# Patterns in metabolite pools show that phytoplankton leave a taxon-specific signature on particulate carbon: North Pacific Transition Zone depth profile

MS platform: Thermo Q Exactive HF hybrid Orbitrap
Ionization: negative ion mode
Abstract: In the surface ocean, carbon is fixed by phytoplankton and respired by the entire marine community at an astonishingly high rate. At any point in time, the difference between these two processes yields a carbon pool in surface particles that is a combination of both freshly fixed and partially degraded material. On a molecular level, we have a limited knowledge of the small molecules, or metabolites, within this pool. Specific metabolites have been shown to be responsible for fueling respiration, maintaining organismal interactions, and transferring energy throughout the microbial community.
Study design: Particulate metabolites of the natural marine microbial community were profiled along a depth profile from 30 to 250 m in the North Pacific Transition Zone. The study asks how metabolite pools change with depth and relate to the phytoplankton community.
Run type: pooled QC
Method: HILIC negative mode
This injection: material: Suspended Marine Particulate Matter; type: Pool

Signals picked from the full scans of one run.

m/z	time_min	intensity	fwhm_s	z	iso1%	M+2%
173.083	0.08	5.3e5	5	-	-	-
110.024	0.08	5.0e5	5	-	-	-
74.024	0.08	5.0e5	4	-	-	-
88.987	0.08	4.6e5	5	-	-	-
113.035	0.08	4.5e5	7	-	-	-
72.008	0.08	4.2e5	5	-	-	-
112.039	0.08	3.7e5	6	-	-	-
185.083	0.08	3.5e5	5	-	-	-
85.999	0.08	3.3e5	5	-	-	-
100.039	0.08	3.3e5	5	-	-	-
100.003	0.08	3.2e5	5	-	-	-
115.003	0.08	2.7e5	5	-	-	-
128.034	0.08	2.0e5	5	-	-	-
155.035	0.08	1.9e5	5	-	-	-
127.014	0.08	1.9e5	5	-	-	-
115.014	0.08	1.8e5	6	-	-	-
116.034	0.08	1.7e5	5	-	-	-
165.019	0.08	1.7e5	6	-	-	-
160.896	0.08	1.6e5	5	-	-	-
84.950	0.08	1.5e5	5	-	-	-
126.030	0.08	1.5e5	5	-	-	-
126.019	0.08	1.5e5	5	-	-	-
185.046	0.08	1.2e5	5	-	-	-
119.048	0.08	1.1e5	3	-	-	-
88.003	0.15	4.2e5	15	-	-	-
87.019	0.15	1.4e5	9	-	-	-
117.018	0.16	4.0e5	9	-	-	-
162.893	0.16	2.4e5	9	-	-	-
154.087	0.18	1.7e5	97	-	-	-
184.007	0.20	2.1e5	15	-	-	-
249.971	0.20	1.6e5	64	-	-	-
125.899	0.20	1.3e5	7	-	-	-
256.086	0.20	9.9e4	9	-	-	-
115.039	0.21	3.3e5	35	-	-	-
61.010	0.21	2.1e5	7	-	-	-
80.011	0.23	3.7e5	29	-	-	-
74.993	0.23	1.9e5	7	-	-	-
215.074	0.23	1.4e5	32	-	-	-
138.019	0.24	1.5e5	12	-	-	-
227.620	0.26	2.5e5	8	-	-	-
213.073	0.26	1.6e5	30	-	-	-
206.047	0.28	3.8e5	64	-	-	-
61.008	0.28	1.7e5	6	-	-	-
158.008	0.28	1.1e5	8	-	-	-
61.027	0.29	3.6e5	52	-	-	-
151.039	0.29	1.9e5	27	-	-	-
157.050	0.29	1.6e5	7	-	-	-
312.012	0.29	1.4e5	8	-	-	-
130.930	0.29	1.0e5	8	-	-	-
61.002	0.31	3.8e5	15	-	-	-
117.018	0.31	2.3e5	13	-	-	-
61.037	0.34	1.9e5	4	-	-	-
61.009	0.35	1.9e5	37	-	-	-
226.054	0.35	1.6e5	16	-	-	-
99.044	0.35	1.3e5	8	-	-	-
91.039	0.35	1.3e5	16	-	-	-
250.037	0.37	2.4e5	22	-	-	-
102.055	0.37	1.7e5	34	-	-	-
76.969	0.38	1.7e5	47	-	-	-
160.911	0.38	1.5e5	30	-	-	-
157.050	0.41	1.8e5	26	-	-	-
123.901	0.43	4.0e5	31	-	-	-
60.979	0.43	2.1e5	22	-	-	-
256.086	0.43	1.1e5	8	-	-	-
194.906	0.45	9.2e4	5	-	-	-
82.040	0.46	3.0e5	11	-	-	-
99.019	0.46	1.5e5	7	-	-	-
227.610	0.51	2.2e5	19	-	-	-
93.034	0.52	5.0e5	142	-	-	-
95.979	0.52	1.3e5	9	-	-	-
81.045	0.54	1.8e5	49	-	-	-
138.019	0.54	1.6e5	22	-	-	-
293.176	0.54	9.5e4	17	-	-	-
104.042	0.55	1.1e5	6	-	-	-
226.054	0.58	1.2e5	10	-	-	-
61.998	0.62	2.1e5	8	-	-	-
157.015	0.63	2.1e5	37	-	-	-
61.037	0.63	1.5e5	19	-	-	-
123.056	0.65	1.9e5	13	-	-	-
60.976	0.65	1.6e5	11	-	-	-
125.899	0.66	2.1e5	42	-	-	-
199.170	0.68	1.4e5	18	-	-	-
127.039	0.68	1.2e5	10	-	-	-
91.039	0.68	1.0e5	14	-	-	-
60.957	0.69	3.9e5	23	-	-	-
60.974	0.69	2.2e5	95	-	-	-
117.018	0.69	1.8e5	28	-	-	-
143.915	0.69	1.2e5	6	-	-	-
143.071	0.71	1.2e5	13	-	-	-
213.073	0.72	1.1e5	7	-	-	-
312.012	0.74	1.1e5	16	-	-	-
61.009	0.75	2.0e5	14	-	-	-
99.925	0.75	1.4e5	9	-	-	-
158.008	0.77	1.3e5	16	-	-	-
227.600	0.80	2.5e5	11	-	-	-
132.056	0.80	2.0e5	10	-	-	-
272.019	0.80	1.4e5	27	-	-	-
346.873	0.80	1.1e5	16	-	-	-
130.930	0.81	1.4e5	41	-	-	-
99.019	0.81	1.1e5	9	-	-	-
112.985	0.83	1.4e5	29	-	-	-
61.010	0.84	1.5e5	6	-	-	-
61.009	0.86	1.8e5	30	-	-	-
117.091	0.86	1.3e5	23	-	-	-
560.877	0.87	1.4e5	17	-	-	-
138.019	0.87	1.3e5	13	-	-	-
82.960	0.89	1.3e5	26	-	-	-
162.960	0.89	1.2e5	6	-	-	-
102.055	0.91	1.6e5	40	-	-	-
171.066	0.91	1.4e5	18	-	-	-
143.915	0.91	1.0e5	9	-	-	-
226.054	0.94	1.1e5	11	-	-	-
143.034	0.95	2.2e5	67	-	-	-
213.073	0.95	1.5e5	54	-	-	-
72.992	0.98	1.4e5	17	-	-	-
227.597	1.01	2.1e5	12	-	-	-
82.029	1.01	1.9e5	29	-	-	-
99.925	1.01	1.4e5	8	-	-	-
238.128	1.01	1.0e5	5	-	-	-
302.033	1.01	8.3e4	5	-	-	-
60.975	1.03	1.8e5	21	-	-	-
157.050	1.04	1.5e5	56	-	-	-
227.202	1.04	1.5e5	29	-	-	-
562.876	1.04	9.1e4	8	-	-	-
61.004	1.07	2.1e5	14	-	-	-
124.051	1.07	1.8e5	36	-	-	-
158.008	1.09	1.2e5	9	-	-	-
74.993	1.12	1.2e5	6	-	-	-
168.050	1.13	5.3e5	521	-	-	-
125.899	1.13	2.0e5	51	-	-	-
160.911	1.13	1.4e5	32	-	-	-
60.975	1.15	1.6e5	9	-	-	-
346.873	1.18	1.5e5	9	-	-	-
107.035	1.20	3.8e5	5	-	-	-
98.024	1.20	1.8e5	108	-	-	-
61.010	1.21	2.3e5	15	-	-	-
171.066	1.21	1.2e5	6	-	-	-
199.170	1.23	1.1e5	8	-	-	-
117.018	1.23	9.4e4	9	-	-	-
61.027	1.24	4.3e5	52	-	-	-
227.595	1.26	1.6e5	9	-	-	-
76.969	1.26	1.4e5	29	-	-	-
249.971	1.32	1.6e5	30	-	-	-
99.925	1.32	1.3e5	8	-	-	-
123.055	1.32	1.3e5	13	-	-	-
238.109	1.33	1.8e5	67	-	-	-
78.918	1.33	1.3e5	12	-	-	-
91.039	1.33	1.1e5	14	-	-	-
72.992	1.35	1.1e5	8	-	-	-
355.099	1.36	1.4e5	50	-	-	-
560.877	1.38	1.9e5	31	-	-	-
61.036	1.39	3.5e5	13	-	-	-
107.049	1.39	1.1e5	8	-	-	-
144.975	1.39	8.5e4	8	-	-	-
111.019	1.41	8.1e4	13	-	-	-
61.003	1.42	3.0e5	5	-	-	-
227.591	1.45	2.1e5	27	-	-	-
119.034	1.52	9.1e4	5	-	-	-
226.054	1.53	9.8e4	5	-	-	-
107.035	1.55	3.5e5	9	-	-	-
132.056	1.55	2.4e5	10	-	-	-
91.029	1.55	1.8e5	8	-	-	-
227.202	1.56	1.7e5	38	-	-	-
300.128	1.58	2.4e5	4	-	-	-
336.224	1.58	1.9e5	6	-	-	-
82.029	1.58	1.6e5	6	-	-	-
100.039	1.58	1.5e5	19	-	-	-
247.171	1.59	3.7e5	4	-	-	-
278.144	1.59	1.8e5	5	-	-	-
338.240	1.61	2.7e5	6	-	-	-
289.145	1.61	2.0e5	4	-	-	-
346.873	1.61	1.5e5	9	-	-	-
199.170	1.62	4.3e5	6	-	-	-
289.182	1.62	2.3e5	5	-	-	-
337.239	1.62	2.0e5	8	-	-	-
331.192	1.64	4.4e5	7	-	-	-
185.154	1.64	2.7e5	5	-	-	-
305.176	1.64	1.8e5	7	-	-	-
74.993	1.64	1.7e5	9	-	-	-
347.187	1.64	1.6e5	13	-	-	-
239.060	1.64	1.5e5	4	-	-	-
370.229	1.64	1.5e5	9	-	-	-
76.969	1.64	1.4e5	20	-	-	-
151.039	1.64	1.4e5	26	-	-	-
123.055	1.64	1.2e5	14	-	-	-
207.865	1.64	7.7e4	7	-	-	-
187.054	1.65	1.7e5	5	-	-	-
81.045	1.65	1.6e5	16	-	-	-
247.134	1.67	3.7e5	5	-	-	-
401.089	1.67	1.7e5	5	-	-	-
352.219	1.67	1.2e5	5	-	-	-
338.910	1.67	1.1e5	8	-	-	-
263.166	1.68	1.3e5	4	-	-	-
263.129	1.70	2.2e5	6	-	-	-
60.979	1.70	1.9e5	33	-	-	-
117.928	1.70	1.0e5	8	-	-	-
233.119	1.71	2.5e5	5	-	-	-
349.203	1.73	3.1e5	12	-	-	-
382.265	1.74	3.6e5	8	-	-	-
354.234	1.74	2.8e5	16	-	-	-
221.118	1.76	2.7e5	8	-	-	-
165.040	1.76	2.6e5	5	-	-	-
89.023	1.76	1.9e5	34	-	-	-
78.918	1.76	1.1e5	6	-	-	-
194.043	1.77	3.1e5	6	-	-	-
173.118	1.77	2.5e5	5	-	-	-
365.197	1.77	2.2e5	10	-	-	-
183.004	1.79	1.4e5	4	-	-	-
203.869	1.80	4.1e5	24	-	-	-
123.055	1.82	1.1e5	8	-	-	-
207.103	1.84	3.7e5	5	-	-	-
60.974	1.85	1.8e5	11	-	-	-
249.971	1.85	9.7e4	7	-	-	-
171.066	1.87	1.4e5	25	-	-	-
91.039	1.87	1.2e5	4	-	-	-
82.960	1.88	1.1e5	7	-	-	-
302.036	1.88	1.1e5	5	-	-	-
61.027	1.90	3.4e5	34	-	-	-
91.029	1.90	1.7e5	10	-	-	-
227.585	1.93	2.2e5	47	-	-	-
61.998	1.93	2.2e5	7	-	-	-
348.870	1.93	1.3e5	8	-	-	-
226.054	1.94	9.5e4	10	-	-	-
125.060	1.94	9.2e4	7	-	-	-
163.076	1.96	2.5e5	6	-	-	-
130.930	1.96	1.7e5	38	-	-	-
60.975	1.96	1.6e5	15	-	-	-
143.071	1.96	1.2e5	5	-	-	-
151.039	1.96	1.1e5	11	-	-	-
428.838	1.97	2.1e5	93	-	-	-
158.911	1.97	1.8e5	17	-	-	-
117.018	1.97	1.1e5	7	-	-	-
277.156	1.97	8.6e4	8	-	-	-
243.172	1.99	2.4e5	8	-	-	-
74.993	1.99	1.6e5	15	-	-	-
199.170	1.99	1.1e5	20	-	-	-
117.928	2.00	1.0e5	8	-	-	-
80.011	2.02	2.1e5	41	-	-	-
171.102	2.04	4.0e5	14	-	-	-
242.176	2.04	3.8e5	7	-	-	-
207.012	2.04	3.0e5	6	-	-	-
206.047	2.05	2.7e5	13	-	-	-
112.985	2.07	4.1e5	5	-	-	-
157.015	2.07	1.5e5	30	-	-	-
61.027	2.08	3.7e5	18	-	-	-
125.899	2.08	2.3e5	9	-	-	-
145.086	2.08	1.8e5	6	-	-	-
61.009	2.10	2.4e5	19	-	-	-
100.039	2.10	1.4e5	59	-	-	-
60.974	2.11	1.9e5	16	-	-	-
127.896	2.11	9.9e4	6	-	-	-
118.903	2.13	1.5e5	7	-	-	-
123.055	2.13	1.4e5	12	-	-	-
229.156	2.16	2.2e5	13	-	-	-
181.087	2.16	1.9e5	20	-	-	-
160.911	2.16	1.5e5	41	-	-	-
205.867	2.17	3.4e5	15	-	-	-
214.833	2.17	3.0e5	13	-	-	-
89.023	2.19	1.4e5	13	-	-	-
138.019	2.22	5.1e5	7	-	-	-
180.033	2.22	3.1e5	5	-	-	-
149.060	2.22	1.5e5	7	-	-	-
163.076	2.23	5.4e5	11	-	-	-
129.055	2.23	1.9e5	42	-	-	-
60.975	2.23	1.8e5	15	-	-	-
149.000	2.23	1.6e5	4	-	-	-
125.060	2.23	1.5e5	13	-	-	-
226.054	2.23	1.4e5	9	-	-	-
64.000	2.23	1.3e5	11	-	-	-
61.037	2.23	1.2e5	7	-	-	-
249.971	2.23	1.2e5	19	-	-	-
183.102	2.25	2.0e5	9	-	-	-
199.097	2.26	4.7e5	11	-	-	-
93.000	2.26	4.4e5	4	-	-	-
60.957	2.26	3.7e5	16	-	-	-
74.990	2.26	2.8e5	4	-	-	-
92.021	2.26	2.4e5	4	-	-	-
151.039	2.26	1.6e5	15	-	-	-
154.087	2.26	1.5e5	15	-	-	-
99.044	2.26	1.5e5	19	-	-	-
60.978	2.28	2.0e5	4	-	-	-
241.997	2.28	1.6e5	4	-	-	-
173.118	2.29	3.0e5	5	-	-	-
157.086	2.29	2.9e5	9	-	-	-
171.066	2.29	2.1e5	6	-	-	-
117.928	2.29	1.5e5	14	-	-	-
95.024	2.29	1.2e5	8	-	-	-
100.960	2.31	4.6e5	4	-	-	-
135.044	2.31	3.8e5	4	-	-	-
169.086	2.31	2.6e5	5	-	-	-
227.580	2.31	2.2e5	28	-	-	-
143.071	2.31	2.2e5	8	-	-	-
157.050	2.31	1.9e5	15	-	-	-
204.124	2.32	4.3e5	4	-	-	-
167.087	2.32	1.8e5	4	-	-	-
82.960	2.32	1.4e5	9	-	-	-
101.035	2.34	2.7e5	15	-	-	-
139.006	2.34	2.1e5	6	-	-	-
109.040	2.36	5.2e5	20	-	-	-
82.029	2.36	2.3e5	6	-	-	-
74.993	2.36	2.1e5	77	-	-	-
60.978	2.36	1.4e5	8	-	-	-
148.051	2.36	1.3e5	14	-	-	-
119.034	2.36	8.8e4	7	-	-	-
101.023	2.37	1.5e5	41	-	-	-
81.045	2.39	1.3e5	36	-	-	-
111.019	2.40	1.1e5	5	-	-	-
61.027	2.42	3.3e5	25	-	-	-
61.007	2.42	2.3e5	19	-	-	-
256.086	2.42	2.0e5	19	-	-	-
137.940	2.42	1.7e5	58	-	-	-
112.985	2.42	1.6e5	15	-	-	-
79.956	2.42	1.1e5	19	-	-	-
117.018	2.42	9.3e4	14	-	-	-
72.992	2.43	1.3e5	11	-	-	-
150.067	2.43	1.2e5	14	-	-	-
145.051	2.45	3.7e5	8	-	-	-
92.024	2.45	3.3e5	5	-	-	-
82.040	2.45	3.2e5	15	-	-	-
227.576	2.45	2.4e5	46	-	-	-
123.055	2.45	2.2e5	20	-	-	-
355.099	2.45	1.3e5	6	-	-	-
199.170	2.45	1.0e5	7	-	-	-
96.008	2.45	9.4e4	13	-	-	-
209.046	2.46	2.9e5	11	-	-	-
61.010	2.48	1.6e5	10	-	-	-
132.056	2.49	3.7e5	14	-	-	-
249.971	2.51	1.2e5	18	-	-	-
61.998	2.52	1.8e5	7	-	-	-
95.979	2.52	1.2e5	10	-	-	-
215.074	2.54	9.7e4	7	-	-	-
91.029	2.55	4.0e5	16	-	-	-
348.870	2.55	1.3e5	11	-	-	-
61.027	2.57	3.1e5	9	-	-	-
64.000	2.57	1.4e5	10	-	-	-
210.060	2.57	1.4e5	7	-	-	-
60.974	2.57	1.4e5	9	-	-	-
89.023	2.57	1.3e5	17	-	-	-
61.004	2.64	2.4e5	35	-	-	-
60.978	2.64	1.8e5	22	-	-	-
78.918	2.64	1.2e5	6	-	-	-
82.960	2.64	9.3e4	10	-	-	-
160.911	2.67	1.7e5	82	-	-	-
154.087	2.67	1.2e5	16	-	-	-
61.006	2.67	1.2e5	6	-	-	-
79.956	2.69	1.3e5	4	-	-	-
61.009	2.70	2.3e5	46	-	-	-
167.054	2.70	1.3e5	10	-	-	-
91.039	2.70	1.3e5	24	-	-	-
151.039	2.70	1.1e5	7	-	-	-
214.080	2.70	1.1e5	10	-	-	-
194.868	2.70	6.9e4	6	-	-	-
105.935	2.72	2.5e5	55	-	-	-
226.054	2.75	1.4e5	16	-	-	-
227.573	2.75	1.0e5	5	-	-	-
98.024	2.76	1.1e5	7	-	-	-
213.073	2.79	1.4e5	37	-	-	-
104.042	2.79	1.1e5	13	-	-	-
199.170	2.79	1.0e5	6	-	-	-
60.974	2.84	2.5e5	39	-	-	-
107.933	2.84	1.5e5	23	-	-	-
139.006	2.84	8.8e4	6	-	-	-
61.027	2.86	4.0e5	17	-	-	-
130.930	2.87	1.7e5	24	-	-	-
249.971	2.89	1.5e5	10	-	-	-
60.957	2.90	4.0e5	5	-	-	-
377.143	2.90	3.1e5	20	-	-	-
80.916	2.90	1.5e5	39	-	-	-
101.023	2.92	1.3e5	7	-	-	-
117.928	2.95	8.6e4	8	-	-	-
125.035	2.98	2.9e5	25	-	-	-
104.042	2.98	1.2e5	13	-	-	-
125.899	2.99	2.2e5	41	-	-	-
100.960	2.99	1.9e5	70	-	-	-
143.071	3.01	1.1e5	15	-	-	-
199.170	3.01	1.0e5	11	-	-	-
61.027	3.02	3.8e5	15	-	-	-
154.087	3.02	1.6e5	14	-	-	-
61.009	3.04	2.0e5	24	-	-	-
60.980	3.04	1.8e5	16	-	-	-
61.037	3.04	1.4e5	14	-	-	-
355.099	3.04	1.1e5	11	-	-	-
61.003	3.06	2.2e5	6	-	-	-
227.202	3.06	1.5e5	126	-	-	-
158.911	3.07	1.4e5	25	-	-	-
249.970	3.09	1.3e5	13	-	-	-
139.006	3.09	1.1e5	28	-	-	-
95.979	3.09	1.1e5	5	-	-	-
138.019	3.13	1.5e5	46	-	-	-
209.046	3.15	2.0e5	19	-	-	-
182.012	3.15	1.5e5	21	-	-	-
86.024	3.16	3.1e5	15	-	-	-
171.066	3.16	2.6e5	5	-	-	-
124.051	3.16	2.6e5	10	-	-	-
123.055	3.16	2.5e5	9	-	-	-
98.024	3.16	1.5e5	16	-	-	-
101.023	3.16	1.4e5	9	-	-	-
100.039	3.16	1.3e5	4	-	-	-
293.176	3.16	9.3e4	7	-	-	-
60.974	3.18	2.1e5	40	-	-	-
